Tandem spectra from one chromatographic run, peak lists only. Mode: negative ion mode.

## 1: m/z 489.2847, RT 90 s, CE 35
112.9849 100
68.9952 31
191.0095 4
260.2832 4
255.9300 4
141.0188 4
124.0346 4

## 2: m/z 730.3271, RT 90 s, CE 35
684.4341 100
594.3856 82
472.8032 81
454.1543 74
449.2554 70
115.9847 63
113.9345 61

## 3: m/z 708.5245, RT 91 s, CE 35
587.2362 100
595.5838 86
173.8113 84
342.8208 80

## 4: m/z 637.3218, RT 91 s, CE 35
112.9849 100
147.9295 16
284.8208 15
147.0922 14

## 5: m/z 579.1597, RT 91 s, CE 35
112.9848 100
403.1913 8
85.8770 7
485.7521 7
534.4368 7
125.0388 7

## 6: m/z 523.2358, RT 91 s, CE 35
112.9849 100
122.0468 18
325.7764 18
232.1973 18
452.2917 16
146.8108 16
145.9691 16
260.2436 15
307.2786 15
163.0266 15
392.8898 15
250.1303 15
106.9324 14

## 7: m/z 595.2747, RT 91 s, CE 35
112.9849 100
337.7026 35
387.2724 32
191.1161 30
281.2684 29
555.0168 28
109.0000 28
383.0971 27
283.3272 27
235.7351 26

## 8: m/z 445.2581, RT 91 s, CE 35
112.9849 100
68.9952 35
114.9891 4
113.9882 2
123.9193 2
203.1927 2
410.2511 2

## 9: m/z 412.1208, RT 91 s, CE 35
112.9849 100
68.9952 37

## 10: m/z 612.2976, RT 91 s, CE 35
112.9848 100
416.7700 26
608.8497 25
285.2094 24
365.2461 24
522.4434 23
346.8637 22
187.0946 22
448.2446 21
182.0456 20

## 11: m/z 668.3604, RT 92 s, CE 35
112.9848 100
590.0524 81
79.0870 80
631.1215 72
142.1421 71
197.2365 69
233.2170 68
161.0607 64

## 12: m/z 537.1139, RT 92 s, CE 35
112.9848 100
104.8685 99
255.3189 89
401.0217 81
290.1192 76
104.0006 71

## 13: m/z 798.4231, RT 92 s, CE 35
112.9848 100
478.5131 87
240.2915 81
441.5263 78
310.2209 69
267.7126 67
198.9886 64
245.1647 63
361.1217 61
276.8987 59
193.9135 59
170.0151 58
121.8755 48
127.1466 46

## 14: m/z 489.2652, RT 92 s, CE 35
112.9849 100
68.9952 35
284.7710 7
155.9741 7
104.8897 7
182.9579 6
378.1174 6
221.0058 6
71.1018 6

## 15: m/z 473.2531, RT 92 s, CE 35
112.9848 100
68.9952 41
155.9277 7
264.8393 7
468.0292 7
140.1810 6

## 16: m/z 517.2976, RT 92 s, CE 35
112.9850 100
113.9879 18
124.8786 16
90.8865 13
104.9900 12
75.9886 12
256.0515 12
209.1744 12
505.8018 12
191.1511 11
152.8452 11

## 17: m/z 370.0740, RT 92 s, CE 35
112.9849 100
68.9952 57
251.0588 6
203.8099 6
147.0032 5
92.0621 5
148.8412 5
94.9115 5

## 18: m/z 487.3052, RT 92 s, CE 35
112.9848 100
68.9953 39
146.9650 25
147.1199 21
188.0485 19
128.8998 16
79.0613 16
283.0606 16
202.1793 16
73.0257 15

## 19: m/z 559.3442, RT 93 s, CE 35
112.9849 100
197.9612 22
509.2533 18
321.0306 16
402.3926 16
344.0396 16
113.9959 16
143.0409 15
363.1234 14
318.7349 14
261.9910 14

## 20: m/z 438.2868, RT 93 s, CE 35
112.9847 100
260.8715 77
250.3105 51
267.8378 48
375.2836 46
250.2924 42
267.8123 41
417.4006 41
258.8413 41
305.8090 40
254.7884 39

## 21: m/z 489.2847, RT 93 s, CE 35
112.9849 100
68.9952 27
436.0892 9
401.8922 9
179.1940 8
166.1669 8
260.8716 8

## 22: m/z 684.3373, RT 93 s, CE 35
112.9849 100
438.9356 47
397.9739 43
121.0333 41
658.6749 40
376.2882 39
151.0105 37
204.9715 35

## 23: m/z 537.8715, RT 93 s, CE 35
146.9650 100
197.9622 68
175.9630 39
477.3926 34
349.0223 32
74.0581 28

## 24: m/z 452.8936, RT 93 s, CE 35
173.4089 100
146.9650 62
147.3167 60
147.3062 51
147.3257 33
197.9619 23
173.3997 22
147.2973 22
147.3340 20
147.2881 20
93.2722 16
125.3375 15
276.6958 15
157.5896 14
106.5446 14
122.7079 14

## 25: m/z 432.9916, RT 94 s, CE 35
432.9921 100
389.0023 87
112.9848 44
248.2767 39
293.1505 34
240.8992 32
176.1121 30
316.2745 29

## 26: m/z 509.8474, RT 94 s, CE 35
351.2271 100
111.9979 100
175.0182 96
256.7722 94
363.0908 89
393.7194 88

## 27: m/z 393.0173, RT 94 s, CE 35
71.0134 100
112.9849 81
280.1163 47
147.8449 46
87.9989 44
103.0973 42
173.0620 41
211.2232 39
99.9324 39

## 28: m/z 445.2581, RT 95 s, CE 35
112.9849 100
68.9952 31
167.8621 8
252.8966 7
253.9480 7
354.8915 6

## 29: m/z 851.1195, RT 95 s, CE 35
112.9849 100
726.0003 89
535.5444 88
350.9379 74
720.7214 69
182.9840 60
266.7960 59
198.9535 55
152.9959 55
180.0260 52
128.9519 51
138.9688 49
126.9537 47
135.0842 46
106.8643 45

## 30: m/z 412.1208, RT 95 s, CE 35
112.9849 100
68.9952 43
231.9640 8
361.6653 8
307.7221 7
154.8336 7
182.0150 7
222.1077 7
142.1124 6

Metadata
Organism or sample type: Homo sapiens
Instrument: Obitrap ID-X Tribrid
Decomposition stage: Skeletonised
Clinical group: deceased body donor
Method: HILIC, negative ESI, metabolomics
Material: tibial bone
Time: 219 days post-mortem
Project: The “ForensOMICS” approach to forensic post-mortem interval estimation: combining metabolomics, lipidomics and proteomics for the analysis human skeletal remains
